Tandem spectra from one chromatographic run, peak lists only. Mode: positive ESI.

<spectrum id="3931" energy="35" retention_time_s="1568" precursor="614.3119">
<MZ>289.818 317.004 348.685 353.303 368.206 369.781 387.245 409.909 438.116 453.014 481.521 516.326 523.493 541.462 547.954 550.041 567.809 596.190</MZ>
<abundance>24.7 22.1 61.2 24.6 29.0 20.7 48.0 26.2 44.7 32.3 40.4 24.1 19.8 25.4 21.1 28.9 18.4 100.0</abundance>
</spectrum>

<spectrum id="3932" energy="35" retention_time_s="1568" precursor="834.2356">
<MZ>296.921 355.092 405.155 468.499 481.758 506.937 623.667 636.942 650.882 672.574 683.260 686.344 701.341 702.139 719.407 741.849 776.359 815.523</MZ>
<abundance>9.6 10.9 39.3 12.0 10.8 16.3 100.0 11.1 24.3 7.6 15.2 12.7 8.7 13.3 23.6 16.3 47.9 16.6</abundance>
</spectrum>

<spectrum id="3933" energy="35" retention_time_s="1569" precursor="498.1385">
<MZ>276.014 318.025 336.013 337.090 360.054 378.149 401.915 408.103 419.907 438.016 454.522</MZ>
<abundance>24.1 2.1 33.2 3.1 6.5 18.3 2.1 2.3 3.2 100.0 3.1</abundance>
</spectrum>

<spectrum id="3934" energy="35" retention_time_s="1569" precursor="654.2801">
<MZ>211.220 301.208 308.291 325.254 328.092 334.779 344.004 432.361 438.454 442.220 452.478 515.227 546.220 589.464 593.545 635.442 636.086 641.702</MZ>
<abundance>31.6 42.2 74.6 51.3 39.0 48.7 35.8 54.8 47.8 37.1 53.8 37.1 40.2 79.6 35.4 43.8 100.0 82.1</abundance>
</spectrum>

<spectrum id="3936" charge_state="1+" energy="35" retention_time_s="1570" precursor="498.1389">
<MZ>276.070 335.951 336.904 348.113 360.043 378.102 420.067 438.020</MZ>
<abundance>22.8 28.4 3.1 2.5 4.6 14.9 2.7 100.0</abundance>
</spectrum>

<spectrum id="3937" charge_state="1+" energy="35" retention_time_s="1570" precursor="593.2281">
<MZ>290.129 317.140 382.171 413.278 418.068 427.120 429.320 430.325 453.092 463.833 469.405 478.889 482.404 505.217 566.941 570.865 574.614 575.235</MZ>
<abundance>7.8 7.4 8.3 9.1 9.3 10.4 12.0 36.7 8.6 8.7 6.9 11.4 9.0 11.0 18.2 23.8 26.7 100.0</abundance>
</spectrum>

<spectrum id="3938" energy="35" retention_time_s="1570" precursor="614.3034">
<MZ>289.133 315.720 335.086 349.313 392.144 404.305 416.221 437.810 452.092 460.262 477.925 481.851 484.810 485.450 552.126 596.284 597.254 600.948</MZ>
<abundance>35.0 27.1 26.5 42.2 75.4 31.5 25.2 44.9 30.2 31.6 45.8 62.1 28.2 58.4 53.3 100.0 63.6 56.7</abundance>
</spectrum>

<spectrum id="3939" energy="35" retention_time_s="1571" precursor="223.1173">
<MZ>127.030 139.074 144.961 151.984 153.091 161.037 162.830 177.096 182.011 187.081 195.125 204.991 207.025 209.056</MZ>
<abundance>2.7 2.4 14.7 9.1 2.4 2.1 100.0 7.3 4.6 2.6 2.3 20.0 37.8 2.9</abundance>
</spectrum>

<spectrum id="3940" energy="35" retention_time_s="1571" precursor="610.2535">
<MZ>326.083 335.189 343.955 351.964 357.188 385.264 387.909 403.788 407.096 448.377 481.406 499.342 504.008 561.322 573.895 580.704 591.061 592.230</MZ>
<abundance>41.2 30.1 20.3 50.6 18.7 21.8 35.5 22.8 32.1 58.3 20.8 30.2 18.3 20.2 16.5 55.1 29.7 100.0</abundance>
</spectrum>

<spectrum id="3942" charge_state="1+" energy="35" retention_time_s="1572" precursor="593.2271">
<MZ>297.106 303.312 358.115 361.069 382.375 418.113 430.006 431.228 460.105 464.194 478.224 481.276 487.542 539.350 549.517 574.309 575.158 576.258</MZ>
<abundance>7.6 8.3 10.6 9.6 13.7 28.1 34.0 19.3 12.1 8.8 11.1 12.5 7.6 15.1 23.8 8.3 100.0 15.5</abundance>
</spectrum>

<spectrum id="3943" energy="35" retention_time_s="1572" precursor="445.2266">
<MZ>139.102 167.053 231.111 238.132 255.181 281.096 282.293 283.135 334.215 343.736 391.696 400.156 408.369 417.282 426.776 427.379 428.725 434.358</MZ>
<abundance>7.4 42.3 4.7 8.1 3.3 3.3 9.0 25.9 7.9 3.1 3.3 27.5 3.2 100.0 9.1 16.4 3.2 3.3</abundance>
</spectrum>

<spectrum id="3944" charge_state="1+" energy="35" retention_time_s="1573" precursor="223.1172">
<MZ>126.992 139.088 144.866 152.055 162.855 176.951 182.015 195.022 205.053 206.965 209.053</MZ>
<abundance>2.0 2.4 13.5 5.9 100.0 4.8 3.8 3.5 15.6 27.5 4.6</abundance>
</spectrum>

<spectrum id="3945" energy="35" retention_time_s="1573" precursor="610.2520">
<MZ>227.245 267.966 301.238 334.337 352.206 374.186 376.678 448.047 477.513 481.288 552.933 564.266 576.959 579.246 591.214 592.138 593.491 598.565</MZ>
<abundance>29.3 16.5 18.4 23.5 100.0 30.7 21.2 19.7 57.1 74.3 39.9 81.5 72.4 16.5 40.7 39.1 16.9 61.3</abundance>
</spectrum>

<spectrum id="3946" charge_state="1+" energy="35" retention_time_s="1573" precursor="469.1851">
<MZ>247.050 289.189 306.962 319.115 331.053 349.041 367.130 391.096 409.069 450.447 451.236</MZ>
<abundance>10.6 2.2 27.1 3.4 4.8 17.1 9.0 21.7 100.0 3.0 6.2</abundance>
</spectrum>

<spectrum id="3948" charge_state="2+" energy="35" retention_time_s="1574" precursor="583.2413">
<MZ>287.147 335.085 361.060 371.347 385.155 393.341 409.222 463.777 483.202 484.708 490.466 535.595 565.227 574.104 612.475 664.293 690.478 1007.491</MZ>
<abundance>55.1 57.2 65.7 39.0 60.5 37.2 60.2 50.9 71.2 68.3 72.6 91.9 100.0 77.2 38.7 75.3 36.8 42.9</abundance>
</spectrum>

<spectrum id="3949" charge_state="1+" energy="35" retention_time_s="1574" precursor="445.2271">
<MZ>150.173 167.050 196.977 279.998 282.265 283.199 284.201 311.264 334.238 341.061 399.087 400.198 409.036 417.283 426.475 427.248 429.177 435.979</MZ>
<abundance>3.8 47.5 4.6 5.2 8.1 22.8 4.1 6.4 26.7 4.8 4.2 10.4 4.3 100.0 5.4 29.5 4.6 6.5</abundance>
</spectrum>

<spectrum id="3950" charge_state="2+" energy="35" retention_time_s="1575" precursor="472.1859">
<MZ>249.961 330.965 360.990 361.712 439.037 454.350 499.203</MZ>
<abundance>5.0 3.8 100.0 3.3 3.2 3.7 7.4</abundance>
</spectrum>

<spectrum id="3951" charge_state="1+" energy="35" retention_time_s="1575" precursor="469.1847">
<MZ>229.038 246.915 288.997 307.139 318.821 331.154 349.026 367.055 391.010 409.097 451.040</MZ>
<abundance>2.1 8.4 2.7 25.0 3.0 2.9 19.5 10.9 24.0 100.0 7.2</abundance>
</spectrum>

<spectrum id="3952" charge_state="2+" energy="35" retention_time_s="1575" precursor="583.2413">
<MZ>305.045 334.077 340.215 360.964 384.546 407.383 451.386 454.859 467.925 471.983 535.392 543.056 565.398 566.309 664.390 665.238 687.211 743.796</MZ>
<abundance>71.4 40.2 35.6 100.0 35.5 62.7 46.7 88.6 55.1 82.4 90.1 87.9 47.9 45.6 64.7 53.9 38.5 43.9</abundance>
</spectrum>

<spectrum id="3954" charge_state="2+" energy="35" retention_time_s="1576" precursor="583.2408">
<MZ>334.143 336.192 361.213 421.195 447.079 450.270 483.337 493.091 501.401 515.004 539.244 547.353 565.504 574.432 664.658 689.390 783.925 920.418</MZ>
<abundance>89.4 38.1 62.0 34.2 43.6 44.9 56.1 100.0 54.5 38.5 35.3 38.2 99.6 36.9 68.0 51.9 36.8 42.5</abundance>
</spectrum>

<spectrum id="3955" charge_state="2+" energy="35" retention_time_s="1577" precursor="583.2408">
<MZ>287.157 301.050 334.103 334.984 361.313 423.165 433.213 455.207 471.771 539.101 548.142 549.379 565.335 566.156 574.451 664.259 733.060 900.657</MZ>
<abundance>47.1 28.5 36.1 64.5 100.0 29.3 46.4 38.2 28.0 35.2 43.8 49.0 43.8 77.8 78.1 34.5 27.1 30.4</abundance>
</spectrum>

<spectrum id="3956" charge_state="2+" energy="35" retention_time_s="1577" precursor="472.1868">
<MZ>250.047 330.961 360.970 361.764 439.016 499.145</MZ>
<abundance>6.1 4.0 100.0 3.2 2.5 6.2</abundance>
</spectrum>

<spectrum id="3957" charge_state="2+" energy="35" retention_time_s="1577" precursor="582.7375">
<MZ>306.236 334.001 358.748 360.199 449.227 450.317 451.327 464.359 475.187 487.819 501.452 517.931 522.129 542.858 549.648 564.321 565.134 573.950</MZ>
<abundance>50.8 100.0 18.3 62.5 21.8 41.5 23.8 19.0 32.6 32.0 19.6 29.3 20.8 27.6 41.6 58.3 22.6 21.2</abundance>
</spectrum>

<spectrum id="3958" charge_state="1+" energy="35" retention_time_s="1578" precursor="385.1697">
<MZ>163.016 197.026 204.805 213.050 222.951 247.230 252.891 270.180 272.307 273.865 289.206 325.115 339.261 347.372 349.194 353.311 367.195 368.073</MZ>
<abundance>7.1 6.1 7.1 14.5 29.2 6.8 67.4 22.5 6.6 42.8 6.2 31.1 26.6 7.3 15.1 8.7 100.0 15.3</abundance>
</spectrum>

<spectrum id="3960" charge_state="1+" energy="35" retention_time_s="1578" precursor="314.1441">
<MZ>121.048 134.838 242.045 286.200 296.784</MZ>
<abundance>4.3 27.2 2.8 2.3 100.0</abundance>
</spectrum>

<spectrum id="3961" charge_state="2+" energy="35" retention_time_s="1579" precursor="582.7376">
<MZ>212.993 317.191 332.006 334.034 340.171 359.243 400.462 409.080 420.298 450.444 469.813 470.793 543.195 564.365 570.088 644.202 787.977 802.564</MZ>
<abundance>36.1 33.4 26.4 94.8 26.4 54.8 32.8 53.9 34.5 100.0 33.5 31.6 50.5 99.7 46.9 35.2 29.2 31.3</abundance>
</spectrum>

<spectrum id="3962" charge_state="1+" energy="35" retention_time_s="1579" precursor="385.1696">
<MZ>173.018 213.161 222.953 253.138 270.215 273.235 274.182 295.038 310.753 325.282 327.307 339.144 349.153 353.218 357.118 367.227 374.338 376.118</MZ>
<abundance>18.2 29.8 32.4 45.2 21.2 8.8 16.0 11.0 12.9 32.4 11.6 17.6 10.2 7.2 7.6 100.0 12.1 12.7</abundance>
</spectrum>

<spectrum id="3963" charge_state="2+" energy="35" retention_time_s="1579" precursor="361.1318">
<MZ>144.951 162.994 199.047 219.876 222.812 249.925 271.104 295.051 301.134 310.040 315.118 325.150 330.927 343.241 378.964 439.117 498.489 499.148</MZ>
<abundance>11.6 16.0 8.3 7.9 17.4 100.0 13.9 7.3 4.2 9.1 4.0 7.3 27.9 5.9 6.3 33.5 6.3 64.6</abundance>
</spectrum>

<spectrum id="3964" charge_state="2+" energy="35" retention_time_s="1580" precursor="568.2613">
<MZ>345.615 406.195 434.180 437.973 445.655 457.521 489.983 493.220 524.503 531.306 533.288 544.696 550.204 551.151 552.488 559.161 699.580 713.854</MZ>
<abundance>16.9 37.3 16.8 39.4 16.2 17.6 19.0 12.4 19.7 13.9 27.6 14.0 100.0 21.2 42.2 75.1 16.4 29.8</abundance>
</spectrum>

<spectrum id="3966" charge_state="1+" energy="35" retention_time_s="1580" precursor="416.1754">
<MZ>162.871 302.918 320.095 320.850 338.168 338.889 356.137 398.149 398.796</MZ>
<abundance>5.6 3.2 3.8 53.0 11.2 100.0 2.3 3.4 7.6</abundance>
</spectrum>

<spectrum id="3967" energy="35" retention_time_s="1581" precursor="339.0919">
<MZ>159.052 160.103 173.094 177.088 183.022 201.081 202.137 219.144 255.156 261.018 266.987 285.113 286.132 293.015 296.116 303.129 304.163 321.084</MZ>
<abundance>4.5 9.1 5.1 33.2 19.1 11.2 6.1 100.0 9.3 2.9 3.1 7.4 2.8 2.9 3.7 25.9 89.7 84.5</abundance>
</spectrum>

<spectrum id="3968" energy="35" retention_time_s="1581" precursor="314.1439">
<MZ>121.034 134.900 151.959 262.734 295.369 296.018 296.765</MZ>
<abundance>7.6 29.8 5.3 2.3 3.2 11.2 100.0</abundance>
</spectrum>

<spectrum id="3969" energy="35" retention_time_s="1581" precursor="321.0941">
<MZ>126.877 144.954 159.153 162.806 201.221 214.972 219.047 230.931 236.200 261.030 272.963 274.159 275.078 285.079 291.064 302.203 303.094 304.233</MZ>
<abundance>12.2 19.5 38.8 38.2 13.4 24.6 26.5 30.2 64.9 35.2 14.7 30.4 100.0 20.7 15.3 29.9 87.8 30.9</abundance>
</spectrum>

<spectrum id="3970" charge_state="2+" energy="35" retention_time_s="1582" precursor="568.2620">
<MZ>276.961 358.074 371.210 407.311 421.190 426.643 438.259 470.132 486.855 494.545 535.793 550.317 552.615 554.382 559.430 676.606 714.322 944.868</MZ>
<abundance>13.7 15.7 9.7 12.2 13.5 15.9 19.1 21.9 12.7 22.8 17.8 100.0 19.6 32.8 32.5 22.2 43.8 12.0</abundance>
</spectrum>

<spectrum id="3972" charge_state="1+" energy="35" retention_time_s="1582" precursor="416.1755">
<MZ>162.929 223.033 302.969 320.255 320.929 338.200 338.898 398.019 398.807</MZ>
<abundance>5.0 2.2 2.2 11.3 47.5 13.1 100.0 2.3 10.2</abundance>
</spectrum>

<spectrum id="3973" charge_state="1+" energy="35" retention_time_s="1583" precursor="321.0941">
<MZ>127.035 144.946 159.082 162.901 209.841 218.933 222.963 231.024 236.091 261.160 267.193 270.165 275.091 291.147 302.085 303.135 304.224 312.040</MZ>
<abundance>13.9 24.8 66.8 51.9 34.1 11.7 16.4 19.5 51.9 50.4 11.3 13.7 100.0 30.7 20.9 80.9 29.5 17.1</abundance>
</spectrum>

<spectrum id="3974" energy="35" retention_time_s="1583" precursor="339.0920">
<MZ>158.909 160.039 162.827 173.215 177.036 183.122 201.054 202.078 219.077 225.139 255.144 285.080 286.177 293.018 296.162 303.147 304.168 321.097</MZ>
<abundance>4.2 9.5 3.9 4.0 35.6 16.7 10.9 7.2 100.0 4.5 11.1 6.1 3.8 4.3 3.3 29.9 82.4 95.9</abundance>
</spectrum>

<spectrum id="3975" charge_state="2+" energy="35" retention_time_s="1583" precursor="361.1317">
<MZ>127.018 145.008 162.873 199.092 219.943 222.896 249.923 271.116 295.140 300.998 309.996 315.186 325.024 330.906 343.124 379.127 439.137 499.177</MZ>
<abundance>3.0 9.4 19.9 5.6 10.9 17.1 100.0 9.3 4.5 5.0 12.1 3.2 5.2 33.3 6.0 4.5 32.9 61.7</abundance>
</spectrum>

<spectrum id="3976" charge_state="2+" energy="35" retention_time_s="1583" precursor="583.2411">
<MZ>250.443 352.873 361.213 362.051 384.759 422.135 452.565 455.274 472.545 486.451 520.613 524.048 537.988 548.564 565.656 566.414 574.404 687.708</MZ>
<abundance>20.0 26.9 24.6 57.4 20.2 39.8 29.3 59.2 74.2 29.0 21.8 26.0 37.5 22.2 33.3 100.0 19.6 19.6</abundance>
</spectrum>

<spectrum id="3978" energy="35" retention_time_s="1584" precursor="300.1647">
<MZ>103.002 120.949 138.067 161.991 246.140 282.041 282.769 286.182</MZ>
<abundance>2.9 100.0 18.6 3.3 3.8 28.6 41.2 19.2</abundance>
</spectrum>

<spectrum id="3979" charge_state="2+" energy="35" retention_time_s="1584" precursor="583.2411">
<MZ>317.098 361.161 362.023 418.256 421.993 436.893 451.097 451.772 453.258 463.724 486.440 493.439 510.375 548.125 566.195 702.433 721.852 760.282</MZ>
<abundance>39.1 100.0 70.5 55.6 68.5 58.5 67.8 67.0 72.6 73.7 55.7 44.6 62.7 74.5 77.7 72.8 49.9 44.3</abundance>
</spectrum>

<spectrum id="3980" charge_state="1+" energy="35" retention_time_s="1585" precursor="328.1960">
<MZ>103.017 121.020 148.994 165.940 216.929 269.287 276.739 282.203 282.889 292.122 293.019 309.312 310.277</MZ>
<abundance>7.2 100.0 3.8 3.5 4.1 2.8 2.2 4.0 4.3 4.7 2.0 5.0 14.6</abundance>
</spectrum>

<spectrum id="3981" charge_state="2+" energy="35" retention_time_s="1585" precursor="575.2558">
<MZ>306.959 343.524 347.005 351.077 352.256 353.131 365.362 413.396 441.156 460.118 464.270 487.983 510.052 535.292 544.613 556.599 557.224 558.194</MZ>
<abundance>9.8 8.3 6.2 19.2 7.3 100.0 5.5 14.7 5.9 10.8 9.1 7.4 7.2 8.2 13.8 10.4 13.2 9.7</abundance>
</spectrum>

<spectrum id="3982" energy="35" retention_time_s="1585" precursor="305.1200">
<MZ>131.094 142.075 143.048 164.989 182.937 185.159 203.056 204.210 227.143 238.789 244.927 246.801 258.321 268.208 277.244 286.104 287.202 295.675</MZ>
<abundance>2.4 2.5 100.0 4.2 4.4 10.9 34.8 2.3 4.0 8.6 8.1 3.8 3.1 4.0 3.3 13.1 15.8 3.0</abundance>
</spectrum>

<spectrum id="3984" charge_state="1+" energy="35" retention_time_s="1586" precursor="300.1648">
<MZ>103.018 120.946 138.065 162.033 246.164 255.127 264.199 281.967 282.726 286.122</MZ>
<abundance>4.5 100.0 13.0 3.4 8.0 2.9 2.4 31.7 41.9 18.0</abundance>
</spectrum>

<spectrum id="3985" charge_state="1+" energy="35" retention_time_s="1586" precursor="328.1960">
<MZ>102.993 120.947 148.864 196.024 221.885 282.253 282.888 283.958 309.338 310.268 311.201</MZ>
<abundance>8.9 100.0 3.4 2.3 3.3 3.4 2.7 2.2 7.2 11.4 2.4</abundance>
</spectrum>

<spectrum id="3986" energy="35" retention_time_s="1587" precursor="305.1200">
<MZ>140.993 142.942 175.115 185.064 203.060 214.933 239.211 241.139 258.029 259.112 261.057 269.233 280.266 286.121 287.196</MZ>
<abundance>2.6 100.0 4.4 7.8 21.1 5.7 4.0 2.5 4.4 5.7 2.5 3.5 2.5 12.6 25.5</abundance>
</spectrum>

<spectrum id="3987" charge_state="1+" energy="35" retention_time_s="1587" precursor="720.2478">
<MZ>211.138 223.266 322.044 455.297 456.434 514.385 542.844 550.703 551.333 557.289 558.102 580.875 587.313 589.322 606.581 608.808 627.523 702.433</MZ>
<abundance>19.5 28.3 20.8 36.3 30.9 35.4 33.6 48.2 56.0 35.4 38.2 66.3 73.0 21.2 25.9 100.0 37.2 82.8</abundance>
</spectrum>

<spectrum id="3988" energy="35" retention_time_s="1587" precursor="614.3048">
<MZ>317.314 318.250 334.091 377.917 392.161 452.173 480.241 482.698 498.538 513.121 555.773 568.470 570.748 578.492 581.817 582.838 592.690 596.377</MZ>
<abundance>18.2 17.4 25.7 44.9 17.7 44.6 27.3 14.2 17.5 20.6 13.6 38.5 13.8 17.0 67.8 19.4 26.3 100.0</abundance>
</spectrum>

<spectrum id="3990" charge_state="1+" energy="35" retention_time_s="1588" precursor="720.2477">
<MZ>245.308 345.152 377.332 430.396 460.273 463.362 509.608 511.661 545.382 557.071 558.279 587.717 606.284 643.102 674.198 693.437 701.224 702.399</MZ>
<abundance>58.6 54.6 100.0 46.6 45.3 49.5 36.0 41.4 56.8 63.6 35.9 78.1 61.8 57.9 85.1 45.1 59.9 64.6</abundance>
</spectrum>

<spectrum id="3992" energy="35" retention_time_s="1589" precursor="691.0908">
<MZ>245.189 277.114 345.980 351.080 395.057 429.244 447.350 451.484 457.322 528.193 529.200 544.248 559.031 561.107 576.500 665.369 672.724 673.432</MZ>
<abundance>100.0 25.3 27.0 31.2 29.8 24.2 44.8 24.7 28.4 24.0 31.8 43.6 33.0 25.3 23.1 42.2 32.8 98.2</abundance>
</spectrum>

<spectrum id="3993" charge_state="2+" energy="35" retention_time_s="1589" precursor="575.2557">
<MZ>307.219 319.275 337.196 351.077 352.121 353.122 399.193 412.936 428.315 444.363 460.102 530.683 556.427 557.328 558.466 560.382 852.266 884.447</MZ>
<abundance>7.4 5.4 18.0 15.4 16.9 100.0 14.3 9.7 5.1 5.5 6.3 10.0 11.0 14.8 10.9 6.5 4.8 6.9</abundance>
</spectrum>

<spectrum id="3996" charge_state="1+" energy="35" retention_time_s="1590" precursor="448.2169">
<MZ>166.008 337.110 430.268</MZ>
<abundance>100.0 4.3 4.4</abundance>
</spectrum>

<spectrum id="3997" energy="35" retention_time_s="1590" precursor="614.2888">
<MZ>267.064 300.283 320.127 391.228 407.413 414.958 434.169 452.112 469.512 485.142 486.084 492.119 494.501 568.132 569.162 570.385 596.233 597.506</MZ>
<abundance>39.4 29.9 29.8 40.6 30.5 38.0 62.4 100.0 42.0 30.1 27.3 49.4 37.8 62.7 38.0 43.5 86.9 37.0</abundance>
</spectrum>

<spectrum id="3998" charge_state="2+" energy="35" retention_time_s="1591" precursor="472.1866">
<MZ>250.058 330.981 361.104 439.100 454.177 499.140</MZ>
<abundance>4.4 2.9 100.0 2.3 2.2 8.3</abundance>
</spectrum>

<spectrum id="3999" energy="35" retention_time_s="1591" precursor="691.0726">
<MZ>245.167 319.377 346.101 377.294 395.139 405.294 450.904 452.206 453.056 484.964 489.046 553.004 575.327 631.028 659.823 672.597 673.300 674.722</MZ>
<abundance>19.2 20.7 24.0 20.3 100.0 25.6 19.3 35.5 31.7 37.9 20.6 22.2 22.4 34.4 47.2 58.3 78.0 60.0</abundance>
</spectrum>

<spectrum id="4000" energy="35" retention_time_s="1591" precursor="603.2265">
<MZ>216.995 319.108 345.089 346.215 381.058 397.416 421.098 439.028 471.468 487.596 520.277 537.786 542.628 553.103 559.341 580.686 584.234 585.334</MZ>
<abundance>20.8 25.0 23.9 19.5 50.0 20.6 21.6 28.2 22.9 25.6 23.1 30.3 32.5 48.2 71.6 23.0 62.6 100.0</abundance>
</spectrum>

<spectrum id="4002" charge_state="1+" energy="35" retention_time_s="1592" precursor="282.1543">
<MZ>85.001 103.009 136.092 166.068 170.142 211.958 229.205 236.125 245.956 247.125 252.018 259.215 263.209 264.217 264.963 266.176 272.946 274.180</MZ>
<abundance>100.0 13.2 10.2 10.2 12.1 12.3 10.6 25.0 14.7 12.2 10.2 21.4 14.6 98.2 28.0 16.1 21.7 10.7</abundance>
</spectrum>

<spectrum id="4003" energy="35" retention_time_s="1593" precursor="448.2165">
<MZ>166.009 429.402 430.216</MZ>
<abundance>100.0 2.1 3.8</abundance>
</spectrum>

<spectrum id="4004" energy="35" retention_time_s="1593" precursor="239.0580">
<MZ>101.049 132.994 220.974</MZ>
<abundance>5.9 4.7 100.0</abundance>
</spectrum>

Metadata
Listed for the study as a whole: Petroselinum crispum, blank sample
MS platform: LTQ-FT (Thermo Fisher Scientific)
This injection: tissue: shoot; cultivar: Paramount; organism: Petroselinum crispum; treatment: cultivation shelf grown
Dataset: LC-MS analysis of parsley
